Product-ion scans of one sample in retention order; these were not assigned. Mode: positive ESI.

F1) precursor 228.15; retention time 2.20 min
56.0486(100)
74.0577(18)
74.0589(18)
86.0585(21)
102.0532(73)
111.0425(20)
114.0508(25)
132.0640(77)
160.0558(42)
160.0594(31)

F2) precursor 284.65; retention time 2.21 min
60.0427(5)
74.0589(8)
86.0572(9)
86.0598(11)
88.0375(6)
102.0546(4)
114.0538(14)
132.0640(100)
133.0661(4)
160.0594(75)

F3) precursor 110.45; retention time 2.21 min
55.0525(2)
55.0546(2)
56.0476(5)
56.0507(4)
58.0643(100)
59.0720(32)
65.0352(3)
65.0375(5)
70.0636(3)
77.0384(2)

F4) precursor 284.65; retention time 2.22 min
56.0486(4)
60.0427(4)
74.0589(7)
86.0585(11)
88.0361(6)
88.0401(5)
102.0546(4)
114.0538(14)
132.0640(100)
160.0594(63)

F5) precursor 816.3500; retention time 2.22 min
669.0832(22)
691.0587(29)
697.0426(25)
699.0491(100)
700.0516(29)
713.0444(27)
715.0251(54)
731.0069(30)
735.0052(24)
735.0319(22)

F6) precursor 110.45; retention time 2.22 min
55.0525(2)
56.0465(3)
56.0486(3)
58.0643(100)
59.0720(28)
65.0386(6)
70.0636(2)
70.0659(2)
77.0384(2)

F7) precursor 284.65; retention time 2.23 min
56.0475(3)
74.0589(8)
86.0584(8)
88.0387(6)
102.0546(4)
114.0537(15)
132.0639(100)
133.0677(4)
160.0593(61)
161.0625(3)

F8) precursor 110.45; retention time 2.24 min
56.0486(2)
58.0643(100)
59.0709(23)
65.0363(3)
65.0397(2)
70.0624(3)

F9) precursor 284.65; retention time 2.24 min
74.0577(7)
74.0601(6)
86.0584(12)
88.0348(5)
88.0374(6)
114.0537(16)
132.0639(100)
133.0677(4)
160.0593(74)
161.0608(5)

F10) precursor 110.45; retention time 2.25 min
56.0486(4)
58.0643(100)
59.0709(27)
65.0363(4)
68.0223(3)
70.0624(4)
77.0372(3)

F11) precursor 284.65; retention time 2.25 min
56.0475(6)
60.0427(5)
74.0577(8)
74.0601(6)
86.0571(11)
88.0387(7)
102.0518(6)
114.0523(18)
132.0640(100)
160.0593(69)

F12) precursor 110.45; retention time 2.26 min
56.0475(3)
58.0643(100)
59.0720(26)
65.0386(4)
68.0235(4)
70.0636(4)
77.0372(2)

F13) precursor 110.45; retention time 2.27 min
56.0486(2)
58.0643(100)
59.0720(25)
65.0363(3)
68.0223(5)
70.0636(4)

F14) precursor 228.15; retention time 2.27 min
55.0536(31)
56.0475(100)
102.0532(68)
102.0560(35)
111.0425(35)
132.0607(51)
155.0674(27)
155.0709(29)
160.0558(28)
160.0593(27)

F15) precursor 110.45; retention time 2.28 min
56.0486(3)
58.0643(100)
59.0720(25)
65.0374(3)
68.0223(5)
70.0647(3)

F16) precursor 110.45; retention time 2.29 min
56.0476(2)
58.0643(100)
59.0720(24)
65.0352(2)
68.0212(5)
68.0235(5)
70.0624(4)
70.0648(4)

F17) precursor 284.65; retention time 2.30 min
56.0486(8)
60.0438(7)
74.0589(12)
86.0585(16)
88.0361(9)
102.0518(8)
114.0508(18)
132.0640(100)
160.0594(59)
161.0626(6)

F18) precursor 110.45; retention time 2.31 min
56.0486(3)
58.0643(100)
59.0720(26)
59.0763(4)
65.0363(3)
65.0397(2)
68.0235(4)
70.0624(5)
70.0659(3)

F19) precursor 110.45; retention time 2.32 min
56.0475(2)
58.0643(100)
59.0720(20)
65.0363(3)
68.0223(4)
70.0612(3)
70.0647(3)

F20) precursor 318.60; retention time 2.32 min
182.0394(13)
213.0456(4)
257.0667(4)
257.0757(7)
257.0847(3)
271.0514(3)
315.0806(100)
316.0807(10)
316.0857(8)
317.0548(4)

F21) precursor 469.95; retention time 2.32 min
287.0737(20)
303.1576(25)
361.0149(22)
375.0017(17)
381.0117(14)
381.0227(16)
437.1251(100)
438.1295(23)
465.2072(20)
466.2069(15)

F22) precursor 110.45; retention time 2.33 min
51.0211(2)
56.0496(3)
58.0643(100)
59.0709(22)
65.0363(3)
65.0385(2)
70.0624(4)

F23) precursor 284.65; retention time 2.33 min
56.0475(9)
74.0601(12)
86.0558(18)
86.0584(18)
88.0387(11)
114.0492(16)
114.0522(27)
132.0607(61)
132.0639(100)
160.0575(58)

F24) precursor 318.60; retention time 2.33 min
182.0394(12)
182.0431(13)
213.0435(5)
257.0690(7)
257.0735(7)
315.0782(100)
315.1006(4)
316.0732(5)
316.0807(8)
316.0857(7)

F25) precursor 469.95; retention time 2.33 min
164.9157(18)
287.0737(19)
303.1576(54)
361.0256(20)
375.0099(14)
381.0090(13)
387.1689(14)
437.1251(100)
438.1295(18)
465.2102(43)

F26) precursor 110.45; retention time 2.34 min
56.0485(3)
58.0642(100)
59.0665(3)
59.0719(21)
65.0362(2)
70.0623(3)
70.0647(3)

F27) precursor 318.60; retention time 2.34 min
154.0079(3)
182.0430(14)
213.0454(6)
239.0630(3)
257.0755(9)
271.0488(9)
315.0828(100)
316.0779(14)
317.0569(5)
317.0794(4)

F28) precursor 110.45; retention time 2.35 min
56.0475(2)
58.0642(100)
59.0719(21)
65.0373(2)
70.0623(3)

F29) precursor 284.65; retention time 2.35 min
74.0576(12)
86.0596(19)
88.0386(12)
102.0516(11)
114.0521(18)
132.0622(100)
133.0627(11)
160.0556(49)
201.0441(15)
266.9964(10)

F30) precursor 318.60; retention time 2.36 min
182.0411(13)
213.0413(11)
213.0454(8)
257.0710(8)
257.0800(7)
271.0488(7)
315.0778(100)
316.0804(11)
316.0878(13)
317.0569(6)

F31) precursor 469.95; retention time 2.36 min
116.0684(27)
149.0229(20)
220.0544(24)
235.0988(26)
235.1075(20)
303.1573(100)
304.1553(21)
387.1768(30)
437.1218(68)
465.2037(82)

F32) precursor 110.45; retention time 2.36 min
56.0474(2)
58.0642(100)
59.0719(26)
65.0362(2)
65.0385(3)
70.0635(4)
70.0658(3)

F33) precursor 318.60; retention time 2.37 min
169.0551(5)
182.0410(23)
213.0392(10)
239.0651(6)
257.0732(14)
271.0534(10)
299.0429(5)
315.0752(100)
316.0852(17)
317.0544(11)

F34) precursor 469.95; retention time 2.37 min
98.0583(31)
116.0683(22)
218.0784(26)
220.0543(29)
235.1074(28)
303.1523(100)
375.0013(24)
387.1711(63)
437.1216(52)
465.2065(65)

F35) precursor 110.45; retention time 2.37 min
58.0642(100)
59.0708(25)
70.0623(3)
70.0646(3)

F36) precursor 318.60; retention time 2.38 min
138.0491(5)
182.0429(14)
213.0412(18)
215.0190(5)
257.0754(13)
271.0511(9)
315.0777(100)
316.0802(10)
317.0518(8)
317.0618(7)

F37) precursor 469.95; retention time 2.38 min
303.1498(100)
303.1547(92)
303.1620(58)
387.1711(59)
437.1187(59)
437.1245(79)
437.1304(44)
465.1975(63)
465.2065(57)
465.2187(47)

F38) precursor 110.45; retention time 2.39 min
56.0485(3)
58.0642(100)
59.0719(28)
65.0362(2)
70.0635(3)

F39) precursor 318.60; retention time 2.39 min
152.0595(5)
182.0373(16)
213.0434(15)
215.0314(6)
257.0756(13)
271.0466(8)
315.0779(100)
316.0829(14)
317.0570(8)
317.0845(8)

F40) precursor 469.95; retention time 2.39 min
149.0229(31)
164.9192(22)
220.0524(22)
225.1186(21)
303.1549(100)
325.1392(24)
387.1714(38)
437.1277(80)
465.1977(49)
465.2098(67)

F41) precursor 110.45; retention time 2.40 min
56.0496(2)
58.0642(100)
59.0719(27)
65.0362(2)
70.0623(3)

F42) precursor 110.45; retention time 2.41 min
58.0642(100)
59.0719(23)
70.0634(3)

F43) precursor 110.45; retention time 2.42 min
58.0642(100)
59.0665(4)
59.0719(21)
70.0646(2)

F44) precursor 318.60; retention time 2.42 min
153.0650(12)
169.0532(10)
182.0352(22)
213.0452(28)
257.0731(14)
271.0486(15)
315.0776(100)
316.0826(15)
317.0642(12)
317.0767(14)

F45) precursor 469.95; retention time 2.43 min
164.9154(12)
173.0408(8)
287.0756(8)
305.0812(20)
347.0893(8)
361.0196(12)
369.1198(8)
381.0110(11)
437.1302(100)
438.1258(23)

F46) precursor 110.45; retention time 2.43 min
58.0642(100)
59.0719(24)
92.0237(3)

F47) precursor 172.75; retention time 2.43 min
55.0285(12)
70.0623(15)
70.0647(14)
80.0226(7)
82.0394(6)
88.0742(6)
110.0343(47)
118.0840(7)
135.0293(100)
152.0543(31)

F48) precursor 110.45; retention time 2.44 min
58.0642(100)
59.0719(24)
65.0113(3)
68.0223(3)
70.0635(3)
92.0210(4)
92.0251(5)

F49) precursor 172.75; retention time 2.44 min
55.0275(9)
70.0635(7)
80.0226(4)
88.0742(5)
107.0319(4)
110.0328(35)
118.0840(4)
135.0293(100)
136.0311(4)
152.0560(25)

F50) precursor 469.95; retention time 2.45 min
149.0195(8)
164.9192(12)
164.9300(8)
215.0479(8)
305.0790(26)
347.0922(10)
359.0328(10)
381.0196(10)
437.1277(100)
438.1261(23)

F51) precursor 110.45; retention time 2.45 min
58.0642(100)
59.0708(24)
65.0113(2)
68.0234(4)
85.0494(4)
86.0948(4)
86.0974(4)
92.0237(5)
92.0264(2)

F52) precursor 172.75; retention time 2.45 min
55.0274(12)
70.0623(7)
82.0406(4)
86.0961(4)
107.0304(4)
107.0333(4)
110.0328(42)
135.0292(100)
136.0327(5)
152.0560(30)

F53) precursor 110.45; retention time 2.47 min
58.0642(100)
59.0708(21)
68.0222(4)
68.0245(4)
70.0611(2)
70.0635(2)
85.0481(2)
85.0507(3)
86.0948(6)
92.0224(3)

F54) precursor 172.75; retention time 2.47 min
55.0274(10)
58.0642(5)
70.0646(7)
80.0225(5)
86.0948(7)
110.0343(38)
135.0292(100)
136.0311(4)
136.0343(4)
152.0560(31)

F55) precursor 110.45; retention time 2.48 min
58.0642(100)
59.0719(23)
68.0222(5)
85.0481(2)
86.0934(6)
86.0960(6)

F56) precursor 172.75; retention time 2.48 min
55.0274(11)
58.0631(6)
70.0634(12)
86.0947(13)
110.0313(30)
110.0342(32)
118.0839(8)
132.0992(5)
135.0276(100)
152.0542(32)

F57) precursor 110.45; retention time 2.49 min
58.0642(100)
59.0719(20)
68.0222(4)
68.0245(3)
70.0634(5)
70.0670(2)
85.0507(2)
86.0947(4)

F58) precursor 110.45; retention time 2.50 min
58.0642(100)
59.0719(29)
70.0646(16)
86.0557(2)
93.0432(3)

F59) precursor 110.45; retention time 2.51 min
55.0524(4)
56.0474(7)
57.0323(6)
58.0642(100)
59.0708(25)
66.0317(6)
70.0634(17)
80.0476(6)
85.0274(6)
93.0432(17)

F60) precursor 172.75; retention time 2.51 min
58.0267(9)
61.0464(4)
70.0646(3)
72.0431(11)
80.0489(100)
81.0518(7)
101.0768(23)
118.0641(21)
146.0593(12)
147.0739(14)

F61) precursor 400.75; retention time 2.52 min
136.0572(32)
184.0732(30)
240.1450(100)
376.1383(30)
380.1676(28)
388.1937(29)
392.1312(25)
392.1396(28)
395.1504(32)
397.1565(26)

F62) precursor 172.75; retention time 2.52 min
61.0465(20)
73.0823(17)
80.0515(100)
80.0565(75)
80.0616(32)
81.0532(37)
101.0784(99)
117.0551(11)
118.0643(93)
146.0595(58)

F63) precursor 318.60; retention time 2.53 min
122.0666(100)
122.0712(86)
124.0740(42)
136.0574(50)
136.0607(49)
311.1632(39)
315.0756(65)
315.0806(46)
315.0880(52)
315.0930(79)

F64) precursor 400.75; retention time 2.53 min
240.1453(100)
374.1676(35)
378.1508(34)
381.1596(34)
383.1492(35)
389.1768(39)
391.1677(35)
396.1785(53)
398.1761(34)
398.2013(35)

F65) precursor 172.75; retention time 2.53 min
61.0465(14)
73.0823(14)
80.0490(97)
80.0515(100)
80.0578(63)
80.0616(30)
81.0532(35)
101.0784(93)
118.0643(86)
146.0595(54)

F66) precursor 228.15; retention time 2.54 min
56.0486(100)
70.0635(76)
100.0746(48)
116.0685(54)
122.0681(53)
148.0581(53)
178.0723(56)
178.0760(61)
220.1149(51)
220.1212(60)

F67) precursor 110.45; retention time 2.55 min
55.0525(5)
58.0643(25)
59.0720(7)
68.0478(3)
69.0322(18)
69.0368(4)
70.0647(4)
86.0584(100)
98.0584(5)
98.0612(4)

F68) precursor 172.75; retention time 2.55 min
53.0371(3)
61.0465(6)
73.0824(5)
80.0490(100)
81.0532(11)
101.0784(36)
117.0551(4)
118.0643(34)
120.0786(4)
146.0595(17)

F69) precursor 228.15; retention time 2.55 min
55.0536(50)
56.0475(73)
58.0632(64)
70.0636(100)
77.0372(49)
93.0691(54)
110.0594(52)
122.0573(51)
124.0740(49)
205.0972(53)

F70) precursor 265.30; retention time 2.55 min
58.0621(18)
70.0636(23)
108.0802(19)
110.0594(20)
122.0697(24)
126.0899(19)
136.0607(100)
137.0680(18)
166.0697(21)
262.1491(19)

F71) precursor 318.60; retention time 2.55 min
122.0712(78)
313.1673(14)
315.0831(100)
315.0906(76)
315.0981(33)
316.0831(20)
316.0931(20)
316.1006(14)
316.1306(14)
316.1455(22)

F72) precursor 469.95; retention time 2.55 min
463.1656(56)
463.1717(100)
463.1777(72)
463.1868(67)
463.1958(47)
464.1662(38)
464.1722(52)
464.1783(50)
464.1843(56)
464.1934(36)

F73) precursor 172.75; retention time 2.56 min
61.0465(5)
73.0835(4)
80.0490(100)
81.0544(8)
101.0770(26)
117.0551(3)
118.0643(23)
119.0670(2)
120.0802(3)
146.0595(10)

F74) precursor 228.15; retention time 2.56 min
77.0372(62)
79.0524(66)
83.0483(56)
91.0514(64)
91.0541(54)
93.0677(100)
107.0480(59)
111.0439(53)
119.0471(56)
121.0621(55)

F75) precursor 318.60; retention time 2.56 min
122.0666(31)
182.0393(21)
213.0435(15)
274.1061(15)
315.0757(51)
315.0806(100)
315.0881(46)
315.0956(47)
315.1006(20)
317.0547(19)

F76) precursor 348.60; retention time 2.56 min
180.0579(15)
180.0636(17)
182.0412(12)
271.0953(12)
277.1545(14)
327.0762(23)
329.0926(100)
329.1003(91)
330.1019(15)
334.1902(14)

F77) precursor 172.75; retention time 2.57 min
61.0465(6)
70.0635(4)
80.0477(100)
81.0519(7)
101.0769(27)
107.0479(4)
118.0627(18)
120.0801(4)
135.0424(4)
146.0594(9)

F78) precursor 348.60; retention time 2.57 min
122.0681(22)
180.0597(100)
271.0929(23)
326.9644(25)
327.0735(32)
329.0950(85)
330.1578(29)
332.1683(58)
332.1811(54)
334.1797(38)

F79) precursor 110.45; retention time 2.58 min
53.0013(3)
55.0525(4)
58.0642(100)
59.0709(22)
65.0362(5)
70.0647(4)
77.0371(4)
85.0275(6)
86.0584(12)
93.0420(4)

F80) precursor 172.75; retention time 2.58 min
70.0635(12)
80.0490(100)
81.0506(9)
81.0531(9)
101.0769(23)
107.0450(8)
107.0494(7)
118.0627(26)
135.0408(10)
146.0594(13)

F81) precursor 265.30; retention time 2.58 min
70.0623(60)
88.0703(91)
88.0729(100)
122.0944(51)
136.0606(70)
140.0688(89)
198.1071(55)
202.1205(54)
229.0597(67)
246.1121(59)

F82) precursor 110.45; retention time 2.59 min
51.0221(3)
53.0371(3)
58.0642(100)
59.0709(20)
65.0374(6)
77.0371(4)
77.0396(4)
78.0322(3)
86.0584(7)
93.0433(3)

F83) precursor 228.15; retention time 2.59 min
58.0621(77)
77.0359(74)
79.0511(83)
83.0470(66)
91.0514(74)
91.0541(84)
93.0677(100)
111.0395(57)
121.0605(70)
224.1235(55)

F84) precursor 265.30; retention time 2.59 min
88.0742(100)
107.0450(53)
140.0605(44)
140.0655(42)
140.0671(42)
150.0771(54)
220.1316(55)
246.1055(46)
246.1099(54)
246.1143(43)

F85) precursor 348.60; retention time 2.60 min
122.0696(27)
216.0888(22)
304.1824(22)
327.0659(27)
327.0735(40)
327.0786(32)
327.0837(25)
332.1607(75)
332.1735(100)
333.1746(23)

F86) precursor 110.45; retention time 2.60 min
53.0371(5)
55.0525(3)
58.0642(100)
59.0709(24)
65.0374(7)
67.0521(3)
77.0371(4)
86.0584(4)
93.0433(3)
94.0644(3)

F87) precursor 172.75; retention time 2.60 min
70.0635(28)
80.0465(48)
80.0490(54)
118.0642(16)
120.0401(25)
120.0432(27)
121.0497(21)
121.0527(18)
135.0441(16)
164.0910(100)

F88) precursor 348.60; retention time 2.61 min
216.0868(18)
314.1567(14)
326.9619(17)
327.0710(18)
327.0786(27)
332.1683(100)
332.1735(81)
333.1643(16)
333.1695(30)
333.1772(23)

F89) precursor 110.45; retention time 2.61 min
53.0371(6)
58.0643(100)
59.0720(29)
65.0363(7)
67.0532(3)
77.0359(5)
77.0409(3)
86.0571(3)
93.0420(4)
94.0658(3)

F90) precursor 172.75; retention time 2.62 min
70.0624(7)
80.0478(11)
120.0417(22)
121.0497(18)
122.0557(9)
123.0659(6)
149.0676(7)
162.0743(7)
164.0911(100)
165.0961(6)

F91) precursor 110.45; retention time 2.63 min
53.0371(4)
56.0475(3)
58.0643(100)
59.0720(27)
65.0352(6)
65.0374(6)
77.0384(4)
79.0524(3)
86.0584(3)
93.0434(3)

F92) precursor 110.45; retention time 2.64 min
53.0371(3)
58.0643(100)
59.0720(25)
65.0374(4)
70.0624(3)
77.0372(3)
93.0420(3)
93.0447(2)

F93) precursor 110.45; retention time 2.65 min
55.0161(3)
55.0525(2)
58.0643(100)
59.0720(25)
65.0352(4)
65.0374(5)
65.0397(4)
70.0624(2)
77.0384(3)
93.0434(3)

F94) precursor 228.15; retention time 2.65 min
77.0372(31)
93.0691(39)
108.0438(59)
130.0231(39)
130.0263(50)
132.0430(32)
162.0511(93)
162.0546(100)
190.0484(38)
192.0664(29)

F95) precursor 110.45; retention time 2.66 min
55.0171(2)
58.0642(100)
59.0719(26)
65.0362(5)
70.0635(2)
77.0371(3)
77.0396(2)
93.0419(3)

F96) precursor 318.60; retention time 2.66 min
122.0696(100)
122.0727(66)
123.0783(29)
160.0627(25)
202.1085(18)
220.1148(36)
315.0704(28)
315.0779(41)
315.0829(48)
315.0953(39)

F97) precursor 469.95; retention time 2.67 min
164.9192(100)
361.0146(66)
433.1656(54)
440.1472(56)
441.1845(56)
447.1697(69)
449.1430(55)
449.1519(54)
451.1773(58)
460.1761(55)

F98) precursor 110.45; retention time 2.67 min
55.0160(3)
58.0642(100)
59.0719(19)
65.0351(3)
65.0385(3)
70.0635(2)
77.0371(2)
93.0446(2)

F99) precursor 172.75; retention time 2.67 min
55.0525(41)
70.0635(88)
70.0658(60)
80.0477(78)
107.0464(52)
120.0385(39)
120.0416(40)
135.0407(71)
164.0910(100)
164.0963(52)

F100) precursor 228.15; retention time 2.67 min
55.0525(65)
77.0346(57)
77.0371(92)
79.0536(71)
91.0514(92)
91.0540(87)
93.0677(100)
130.0262(58)
162.0527(88)
162.0563(81)

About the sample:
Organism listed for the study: Water
Method: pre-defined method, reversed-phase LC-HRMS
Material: river water passive sampler extract
Accession: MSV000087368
